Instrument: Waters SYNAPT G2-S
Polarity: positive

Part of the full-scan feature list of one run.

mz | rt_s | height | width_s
288.9180 | 178 | 6.3e2 | 65
673.3568 | 178 | 6.1e2 | 24
115.9791 | 178 | 3.8e2 | 93
146.9803 | 178 | 3.1e2 | 37
165.9902 | 178 | 2.8e2 | 129
178.1229 | 178 | 2.7e2 | 40
317.1191 | 183 | 8.5e2 | 28
474.2871 | 183 | 8.4e2 | 20
159.0648 | 183 | 8.3e2 | 28
291.1913 | 183 | 8.2e2 | 40
261.1080 | 183 | 4.1e2 | 69
270.5738 | 187 | 7.0e2 | 53
522.3189 | 187 | 6.4e2 | 21
491.7993 | 187 | 5.9e2 | 28
158.0032 | 187 | 5.6e2 | 28
392.2424 | 187 | 4.9e2 | 52
240.8814 | 187 | 4.0e2 | 65
149.0234 | 187 | 3.6e2 | 61
243.8829 | 187 | 3.4e2 | 85
338.4642 | 187 | 3.4e2 | 20
335.1252 | 187 | 2.8e2 | 17
426.6645 | 187 | 2.6e2 | 56
781.9774 | 191 | 6.3e2 | 25
209.9375 | 191 | 5.2e2 | 32
119.9570 | 191 | 4.0e2 | 53
226.9512 | 191 | 4.0e2 | 129
250.9541 | 191 | 3.4e2 | 64
270.7755 | 195 | 6.4e2 | 20
227.9486 | 195 | 5.2e2 | 32
100.9316 | 195 | 4.5e2 | 53
142.9912 | 195 | 3.5e2 | 48
237.9352 | 200 | 4.9e2 | 118
327.4059 | 200 | 4.3e2 | 41
201.0727 | 200 | 4.0e2 | 81
138.9724 | 200 | 2.5e2 | 45
717.3850 | 203 | 4.4e2 | 28
116.9707 | 203 | 4.3e2 | 45
127.9677 | 203 | 3.6e2 | 28
383.9147 | 203 | 3.6e2 | 68
462.7830 | 203 | 2.8e2 | 28
